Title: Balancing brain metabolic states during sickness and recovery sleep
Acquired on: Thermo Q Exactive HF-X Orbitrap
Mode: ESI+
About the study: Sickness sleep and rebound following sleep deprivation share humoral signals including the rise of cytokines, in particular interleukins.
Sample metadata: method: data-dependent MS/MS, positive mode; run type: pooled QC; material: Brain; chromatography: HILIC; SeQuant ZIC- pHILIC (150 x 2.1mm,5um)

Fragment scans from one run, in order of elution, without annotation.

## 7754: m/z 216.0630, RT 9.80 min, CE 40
# top
136.0481
# high
199.0794
# mid
131.0532 130.0501 128.1150 125.0793 98.9844 85.0478 84.0444
# low
101.0710

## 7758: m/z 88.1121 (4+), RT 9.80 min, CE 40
# top
70.0652 60.0445
# high
88.1121
# mid
257.9712 248.2285 233.0599 111.7131 110.3621 75.3628 70.0288 69.3803 56.7206

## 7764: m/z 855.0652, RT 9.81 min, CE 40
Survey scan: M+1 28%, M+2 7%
# top
136.0618
# high
429.0394 428.0364 137.0665
# mid
348.0717 97.0285
# low
349.0718

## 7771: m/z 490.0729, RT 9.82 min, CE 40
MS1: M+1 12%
# top
137.0458
# mid
349.0546 97.0284

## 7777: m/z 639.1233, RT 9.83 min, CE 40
# top
212.0951 136.0618
# high
428.0363
# mid
348.0692 123.0110 90.0914
# low
168.0688 97.0286 72.0807

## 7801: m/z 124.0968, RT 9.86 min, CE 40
# top
83.0603
# high
107.0606
# mid
96.0446 60.0719

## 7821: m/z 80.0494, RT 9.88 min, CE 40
# top
80.0494
# low
65.0014 53.5990

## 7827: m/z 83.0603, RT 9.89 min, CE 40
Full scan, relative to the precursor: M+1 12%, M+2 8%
# top
83.0603
# high
55.0544

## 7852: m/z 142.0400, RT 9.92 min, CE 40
# top
126.3997 123.7612 109.1356 108.3821 104.8349 55.5745

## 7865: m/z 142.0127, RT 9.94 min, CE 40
# top
127.3153 53.1132

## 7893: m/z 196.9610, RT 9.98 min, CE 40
# top
98.9841

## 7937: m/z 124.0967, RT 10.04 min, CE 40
# top
83.0602
# high
107.0602
# mid
60.0754

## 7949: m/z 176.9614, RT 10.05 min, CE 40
# top
158.9605
# high
98.9840
# mid
149.0232
# low
97.0049

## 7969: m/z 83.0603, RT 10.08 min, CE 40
# top
83.0602
# high
55.0543
# mid
71.0201

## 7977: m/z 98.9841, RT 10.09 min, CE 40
# top
98.9840
# low
80.9733 79.0765

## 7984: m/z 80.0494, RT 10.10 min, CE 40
# top
80.0493
# low
53.0387

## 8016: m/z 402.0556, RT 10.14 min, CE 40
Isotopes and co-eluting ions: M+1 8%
# top
142.0262
# mid
260.8997 142.9440 120.0458

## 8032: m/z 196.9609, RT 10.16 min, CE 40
# top
98.9840

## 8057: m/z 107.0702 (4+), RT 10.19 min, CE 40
# top
91.0542 79.0543
# high
233.5388 142.3569 119.0604 109.0647 105.0698 61.0480
# mid
74.6477 66.2488 61.5456

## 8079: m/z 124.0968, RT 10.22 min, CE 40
# top
83.0603
# high
107.0603
# mid
96.0444 60.0757

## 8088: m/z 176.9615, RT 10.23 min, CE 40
# top
158.9607
# high
149.0233 98.9841
# mid
176.9591
# low
97.0047

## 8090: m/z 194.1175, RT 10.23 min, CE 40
# top
176.9716 72.0807
# high
158.9605 123.0108
# mid
194.1173 147.0801 135.0440 98.9841 71.0728 59.0492
# low
70.0651 56.0497

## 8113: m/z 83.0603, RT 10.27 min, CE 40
# top
83.0602
# high
55.0543
# mid
59.2415 55.6074
# low
53.8765

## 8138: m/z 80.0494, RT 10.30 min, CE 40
# top
80.0493
# low
64.0613

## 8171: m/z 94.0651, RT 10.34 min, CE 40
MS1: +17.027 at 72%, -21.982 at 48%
# top
94.0650
# low
86.6957 84.5459 62.7231 51.9349

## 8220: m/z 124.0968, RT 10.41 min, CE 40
# top
83.0603
# high
107.0601

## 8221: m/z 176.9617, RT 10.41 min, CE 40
# top
158.9607
# high
98.9841
# mid
149.0233
# low
97.0047

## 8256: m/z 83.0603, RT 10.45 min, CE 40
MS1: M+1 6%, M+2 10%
# top
83.0603
# high
55.0544

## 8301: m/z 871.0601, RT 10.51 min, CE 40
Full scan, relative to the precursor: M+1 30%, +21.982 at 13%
# top
152.0566
# high
364.0645 136.0618
# mid
508.0034
# low
410.0257 153.0407 135.0298 97.0284

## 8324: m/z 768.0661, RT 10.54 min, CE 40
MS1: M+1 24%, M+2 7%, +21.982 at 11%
# top
152.0565
# high
364.0645
# mid
227.9982
# low
304.2843 135.0302 97.0281

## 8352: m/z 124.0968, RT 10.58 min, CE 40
# top
83.0602
# high
107.0604

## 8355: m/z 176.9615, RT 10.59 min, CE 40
# top
158.9605
# high
149.0232 98.9840
# low
97.0049

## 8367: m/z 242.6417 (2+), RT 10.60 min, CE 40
# top
128.0703
# high
306.2163 242.6416 240.1701 145.0970 98.9841 88.0392 84.0807 82.0650
# mid
369.2489 351.2405 228.9306 185.1284 153.6120 134.0445 74.0236 67.0542 58.0652

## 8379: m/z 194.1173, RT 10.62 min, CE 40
# top
176.9714 158.9605 72.0807
# high
123.0108 98.9841
# mid
194.1173 147.0801 135.0435 71.0729
# low
59.0492

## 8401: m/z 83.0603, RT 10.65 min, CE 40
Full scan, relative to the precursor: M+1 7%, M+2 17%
# top
83.0602
# high
55.0545
# mid
81.2055 74.2293

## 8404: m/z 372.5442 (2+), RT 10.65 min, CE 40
# top
136.0616 123.0550
# high
97.0284
# mid
653.7851 508.0006 485.7197 349.8772 331.8653 325.6245 315.7102 251.9001 210.6964 109.8902 91.0573 84.4289 76.4178 66.9024 65.7193

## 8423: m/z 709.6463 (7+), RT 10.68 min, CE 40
# top
830.9070 826.6802 810.7455 810.5787 661.5436 656.1489 655.9473 655.7445 655.5490
# high
831.9035 811.2466 807.9100 807.7449 779.3986 774.1446 709.6425 661.3388 656.3500

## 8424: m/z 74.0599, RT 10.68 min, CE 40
# top
74.0599
# mid
56.0496

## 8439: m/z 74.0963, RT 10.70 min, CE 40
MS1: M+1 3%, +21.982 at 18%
# top
74.0963
# low
56.0496

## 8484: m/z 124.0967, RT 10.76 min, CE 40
# top
83.0602
# high
107.0604
# mid
60.0742

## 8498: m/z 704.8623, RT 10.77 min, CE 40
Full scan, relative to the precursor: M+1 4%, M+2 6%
# top
176.9711
# high
352.9348 158.9606
# mid
98.9840

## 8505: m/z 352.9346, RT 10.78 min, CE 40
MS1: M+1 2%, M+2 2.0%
# top
176.9710 158.9605
# high
98.9840

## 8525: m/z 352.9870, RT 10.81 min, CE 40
# top
176.9711
# high
158.9606
# mid
98.9841

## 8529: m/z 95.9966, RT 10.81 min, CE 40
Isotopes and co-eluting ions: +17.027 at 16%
# top
81.8744 58.6665 52.6896

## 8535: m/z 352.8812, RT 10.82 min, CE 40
# top
176.9711
# high
158.9606
# mid
98.9840

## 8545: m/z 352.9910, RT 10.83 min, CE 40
# top
176.9710
# high
158.9605
# mid
98.9840

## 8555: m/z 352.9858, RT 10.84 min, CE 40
# top
176.9711 158.9606
# high
98.9840

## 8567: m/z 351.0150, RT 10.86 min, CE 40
# top
304.2990 231.1161 133.8275 101.8281 70.4948

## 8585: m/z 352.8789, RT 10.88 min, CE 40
# top
176.9711
# high
158.9606
# mid
98.9841

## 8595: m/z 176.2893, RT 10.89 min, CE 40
# top
158.9605
# high
98.9841
# low
97.0049

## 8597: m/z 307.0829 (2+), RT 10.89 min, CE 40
# top
130.0497 84.0443
# high
355.0734 231.0431 177.0329 76.0392
# mid
409.0857 307.0845 275.5667 269.5678 257.0757 243.0429 235.0199 185.0374 179.0489 162.0215 131.0450 76.0213

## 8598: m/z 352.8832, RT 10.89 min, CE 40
# top
176.9711 158.9606
# high
98.9840

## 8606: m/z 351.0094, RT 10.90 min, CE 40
# top
282.2032 226.1829 156.9947 117.9888

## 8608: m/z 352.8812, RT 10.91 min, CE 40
# top
176.9712
# high
158.9606
# mid
98.9841

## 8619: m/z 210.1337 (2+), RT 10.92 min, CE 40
# top
210.1335 106.0862
# high
139.1229 118.0864 88.0757
# mid
192.1228 182.1175 70.0650 57.0336
# low
231.8274 219.1416 192.1030 144.5746 123.0115 100.1118 98.0966 77.5528 59.0493

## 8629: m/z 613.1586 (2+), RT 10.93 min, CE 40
# top
484.1179 355.0744 231.0427
# high
613.1577 235.0212 185.0378 177.0330 131.0448 130.0501
# mid
595.1470 538.1251 409.0846 231.0163 211.0206 199.0717 179.0475 153.0655 85.0394

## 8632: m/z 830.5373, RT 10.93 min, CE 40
# top
526.6501 394.6736 334.0988 304.2846 233.1270 213.2065 86.0964 84.0813 72.0810 70.0652

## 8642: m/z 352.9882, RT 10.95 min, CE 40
# top
176.9711
# high
158.9606 98.9840

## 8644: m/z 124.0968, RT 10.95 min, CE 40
# top
83.0603
# high
107.0602
# mid
112.0388 60.0747

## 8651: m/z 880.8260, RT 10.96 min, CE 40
# top
352.9348 176.9711
# high
158.9605
# mid
98.9841

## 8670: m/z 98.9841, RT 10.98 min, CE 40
# top
98.9841
# low
80.9736

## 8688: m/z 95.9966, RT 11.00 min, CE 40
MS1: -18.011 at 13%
# top
81.0573 68.0657

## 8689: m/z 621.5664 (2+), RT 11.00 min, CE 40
# top
129.1021
# high
106.0501 102.0547 86.0965
# mid
549.8816 291.4494 226.1176 215.0172 200.2905 197.8037 129.0659 101.5010 97.1511

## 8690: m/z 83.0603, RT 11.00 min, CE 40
# top
83.0603
# high
55.0543
# mid
76.3431

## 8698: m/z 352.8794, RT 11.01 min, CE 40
# top
176.9711 158.9606
# high
98.9840

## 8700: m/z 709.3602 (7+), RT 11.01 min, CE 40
# top
830.9067 810.9155 810.7459 810.5781 661.7490 656.3488 656.1483 655.9456 655.7484
# high
3941.2549 831.9100 831.4094 811.0811 806.0891 780.2471 707.6396 661.5548 655.5512

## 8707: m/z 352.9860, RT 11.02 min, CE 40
# top
176.9711
# high
158.9606
# mid
98.9841
# low
227.2698

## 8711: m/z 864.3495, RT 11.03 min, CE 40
# top
837.9111 558.6064 274.9404 234.6841 155.5270 149.2549 77.4795

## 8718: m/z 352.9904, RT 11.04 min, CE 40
# top
176.9711
# high
158.9605
# mid
98.9841

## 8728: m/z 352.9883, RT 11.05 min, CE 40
# top
176.9711 158.9606
# high
98.9841

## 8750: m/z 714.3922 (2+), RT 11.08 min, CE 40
# top
129.1023
# high
913.7130 794.1733 761.4347 726.9514 726.6245 682.3801 304.3125 304.2769 284.2089 260.1061 228.9137 139.9876 136.0755 120.0808 110.0709 107.8003 104.0530

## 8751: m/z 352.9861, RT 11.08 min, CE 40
# top
176.9712
# high
158.9606
# mid
98.9841

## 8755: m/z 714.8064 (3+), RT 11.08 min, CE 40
# top
913.3309 903.5139 817.0784 816.8132 737.0627 726.8477 726.7297 726.6174 724.9507 711.6196 322.6673 304.3091 304.2678 260.1052 187.1430
# high
721.4006 554.2145 223.9964

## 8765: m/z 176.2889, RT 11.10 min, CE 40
# top
158.9605
# high
98.9841
# low
97.0049
